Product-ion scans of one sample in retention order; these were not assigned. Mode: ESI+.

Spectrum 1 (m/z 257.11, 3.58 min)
1. 240.013	21
2. 239.038	100
3. 238.069	46
4. 229.130	12
5. 220.979	14
6. 215.052	8
7. 214.192	6
8. 212.969	16
9. 212.061	11
10. 211.050	21
11. 197.121	10
12. 196.157	13
13. 195.107	8
14. 185.061	9

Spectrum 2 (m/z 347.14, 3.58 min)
1. 330.055	33
2. 329.027	100
3. 328.178	6
4. 319.211	5
5. 316.925	7
6. 315.214	4
7. 311.134	15
8. 303.178	20
9. 302.106	8
10. 301.051	17
11. 287.019	7
12. 286.164	7
13. 285.124	12
14. 284.109	4

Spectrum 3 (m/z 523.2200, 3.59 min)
1. 506.214	20
2. 505.070	100
3. 488.123	6
4. 487.108	16
5. 479.184	12
6. 477.120	6
7. 463.295	6
8. 461.242	6
9. 361.208	5

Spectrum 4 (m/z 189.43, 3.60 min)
1. 180.182	13
2. 173.059	13
3. 172.098	79
4. 170.972	100
5. 162.138	28
6. 161.109	39
7. 157.141	10
8. 148.030	42
9. 147.048	24
10. 145.973	13
11. 145.095	16
12. 143.184	12
13. 129.034	15
14. 115.004	18

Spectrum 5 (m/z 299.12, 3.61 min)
1. 290.052	4
2. 281.981	24
3. 281.027	100
4. 280.127	22
5. 263.052	12
6. 262.204	5
7. 257.078	4
8. 255.052	12
9. 254.112	9
10. 252.989	12
11. 239.087	7
12. 238.002	5
13. 235.157	4

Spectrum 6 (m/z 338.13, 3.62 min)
1. 321.118	24
2. 320.093	100
3. 319.173	17
4. 310.103	5
5. 303.109	7
6. 302.079	8
7. 294.102	21
8. 293.083	6
9. 292.098	12
10. 279.104	5
11. 278.153	7
12. 276.079	8

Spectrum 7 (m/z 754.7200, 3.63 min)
1. 745.914	9
2. 738.169	13
3. 737.375	57
4. 736.763	21
5. 736.103	100
6. 720.411	10
7. 711.056	9
8. 710.380	21
9. 709.268	7
10. 693.203	13
11. 594.124	8
12. 569.891	8
13. 469.085	8
14. 347.126	8

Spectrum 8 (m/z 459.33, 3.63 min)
1. 443.245	7
2. 442.116	41
3. 441.021	100
4. 428.149	6
5. 424.084	9
6. 423.125	15
7. 416.199	12
8. 415.251	11
9. 414.237	4
10. 412.992	8
11. 406.047	5
12. 395.082	4
13. 379.214	4

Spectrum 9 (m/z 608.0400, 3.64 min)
1. 591.110	17
2. 590.108	100
3. 589.116	67
4. 572.471	15
5. 571.912	6
6. 571.302	19
7. 565.247	8
8. 564.260	20
9. 563.271	26
10. 562.254	7
11. 554.968	7
12. 546.028	10
13. 545.228	8
14. 527.871	11

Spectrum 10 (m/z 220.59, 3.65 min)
1. 211.981	12
2. 204.113	17
3. 202.992	100
4. 202.001	96
5. 193.083	19
6. 192.025	34
7. 178.943	14
8. 177.928	26
9. 177.013	24
10. 176.020	21
11. 174.983	57
12. 174.151	25
13. 161.073	16
14. 139.127	9

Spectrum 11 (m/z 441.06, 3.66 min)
1. 424.010	23
2. 423.074	100
3. 422.182	56
4. 406.143	6
5. 405.020	16
6. 404.095	5
7. 397.159	13
8. 396.091	10
9. 395.009	9
10. 394.137	7
11. 381.025	5
12. 379.015	5
13. 378.153	5
14. 377.174	4

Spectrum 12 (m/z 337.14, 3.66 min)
1. 320.084	18
2. 319.116	100
3. 318.141	9
4. 301.069	11
5. 294.136	6
6. 293.135	10
7. 292.111	6
8. 291.102	16
9. 275.154	9
10. 273.163	5
11. 128.033	16

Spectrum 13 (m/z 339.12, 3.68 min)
1. 322.039	21
2. 321.111	100
3. 320.116	5
4. 302.977	10
5. 295.073	12
6. 293.047	13
7. 277.060	6

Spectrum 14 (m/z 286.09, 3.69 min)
1. 269.010	18
2. 268.121	100
3. 267.096	25
4. 257.965	8
5. 254.174	20
6. 251.215	4
7. 250.151	14
8. 242.098	13
9. 241.090	7
10. 240.074	15
11. 239.151	7
12. 228.141	4
13. 227.129	12
14. 226.098	20

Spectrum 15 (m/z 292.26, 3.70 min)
1. 275.063	47
2. 274.135	74
3. 264.112	8
4. 262.317	5
5. 260.066	7
6. 256.145	6
7. 249.088	9
8. 248.171	26
9. 247.091	9
10. 246.098	15
11. 231.980	7
12. 230.089	8
13. 129.051	85
14. 128.112	100

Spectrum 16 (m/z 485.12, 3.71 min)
1. 468.056	30
2. 467.047	100
3. 466.119	43
4. 449.930	4
5. 449.090	19
6. 448.207	6
7. 442.082	6
8. 441.193	7
9. 440.114	8
10. 438.996	10
11. 438.056	5
12. 423.281	7
13. 422.194	5

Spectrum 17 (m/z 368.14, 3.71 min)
1. 351.089	31
2. 350.133	100
3. 349.078	21
4. 340.066	5
5. 332.089	11
6. 324.147	16
7. 323.096	8
8. 322.091	12
9. 321.224	5
10. 309.172	6
11. 308.088	5
12. 307.124	7
13. 306.208	8
14. 288.172	5

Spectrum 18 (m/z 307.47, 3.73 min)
1. 291.193	5
2. 290.075	47
3. 289.088	100
4. 279.052	5
5. 272.185	8
6. 271.019	7
7. 264.221	10
8. 263.107	14
9. 262.154	15
10. 261.023	11
11. 248.132	8
12. 247.073	5
13. 246.117	6
14. 245.208	11

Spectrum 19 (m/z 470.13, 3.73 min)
1. 453.162	28
2. 452.142	100
3. 451.078	57
4. 442.344	5
5. 434.996	11
6. 434.043	22
7. 433.158	10
8. 426.170	10
9. 425.130	13
10. 424.048	7
11. 423.139	5
12. 410.078	9
13. 409.080	5
14. 408.184	7

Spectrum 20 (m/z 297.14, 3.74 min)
1. 280.040	23
2. 279.043	100
3. 278.159	16
4. 269.044	6
5. 266.156	4
6. 261.145	9
7. 252.984	16
8. 252.049	5
9. 251.006	12
10. 238.020	4
11. 237.042	6
12. 236.055	5
13. 235.103	4

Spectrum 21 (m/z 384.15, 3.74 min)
1. 374.867	7
2. 367.029	26
3. 366.027	100
4. 356.207	6
5. 348.934	7
6. 348.052	15
7. 340.101	14
8. 338.012	14
9. 322.104	10

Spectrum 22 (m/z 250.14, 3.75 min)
1. 233.066	15
2. 232.059	100
3. 222.041	4
4. 206.061	18
5. 204.920	5
6. 204.109	10
7. 200.994	16
8. 191.151	10
9. 190.159	11
10. 189.009	4
11. 174.063	6
12. 168.991	4
13. 144.069	6

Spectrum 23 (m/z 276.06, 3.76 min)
1. 259.030	17
2. 258.078	100
3. 257.121	14
4. 248.186	12
5. 246.807	5
6. 234.158	5
7. 232.162	17
8. 231.103	12
9. 230.056	18
10. 217.157	5
11. 216.135	10
12. 214.159	7
13. 203.130	5
14. 202.013	8

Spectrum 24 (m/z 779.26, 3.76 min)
1. 762.020	18
2. 761.219	100
3. 747.537	14
4. 743.156	17
5. 735.270	39
6. 734.054	20
7. 717.596	11
8. 697.792	14
9. 487.271	10
10. 437.249	10
11. 408.930	14
12. 399.221	12
13. 369.295	9
14. 308.126	9

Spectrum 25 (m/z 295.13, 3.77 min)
1. 278.159	19
2. 277.120	100
3. 276.158	27
4. 259.099	9
5. 251.162	21
6. 250.110	7
7. 249.124	15
8. 248.157	8
9. 235.053	7
10. 234.154	12
11. 233.066	6
12. 207.129	6
13. 129.010	8
14. 128.073	12

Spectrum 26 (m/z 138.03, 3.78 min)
1. 123.048	12
2. 121.071	79
3. 119.873	81
4. 111.056	25
5. 109.952	50
6. 109.069	7
7. 100.063	4
8. 97.000	48
9. 95.944	100
10. 95.023	8
11. 82.026	21
12. 72.075	7
13. 69.017	16
14. 56.035	5

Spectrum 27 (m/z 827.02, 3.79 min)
1. 809.594	21
2. 809.013	100
3. 808.275	41
4. 796.420	21
5. 782.309	20
6. 766.363	28
7. 748.132	15
8. 740.152	14
9. 728.313	20
10. 701.221	14
11. 700.695	18
12. 661.486	17
13. 549.884	15
14. 434.846	13

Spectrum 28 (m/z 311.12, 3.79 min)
1. 294.063	19
2. 293.084	100
3. 283.103	5
4. 276.169	4
5. 275.082	11
6. 267.056	13
7. 266.151	4
8. 265.068	13
9. 249.215	6

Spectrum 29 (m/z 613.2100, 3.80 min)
1. 596.087	24
2. 595.086	100
3. 594.318	9
4. 578.158	5
5. 577.359	9
6. 576.845	8
7. 569.176	11
8. 568.001	5
9. 567.068	5
10. 553.298	4
11. 550.974	6
12. 541.049	10
13. 533.004	5

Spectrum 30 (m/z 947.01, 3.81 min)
1. 929.419	35
2. 928.882	49
3. 928.148	100
4. 927.410	25
5. 906.810	33
6. 889.177	27
7. 858.583	32
8. 858.068	25
9. 784.465	27
10. 756.284	37
11. 686.142	38
12. 532.568	61
13. 464.080	29
14. 447.113	26

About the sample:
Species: Ircinia campana
Mass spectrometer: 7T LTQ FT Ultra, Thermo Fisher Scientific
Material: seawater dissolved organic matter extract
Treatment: exhalent seawater
Method: reverse phase LC, positive ESI, FT-ICR
Setting: near-shore hard bottom reef
Study: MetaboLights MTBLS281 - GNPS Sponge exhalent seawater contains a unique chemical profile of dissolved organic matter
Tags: Coral reef sea water
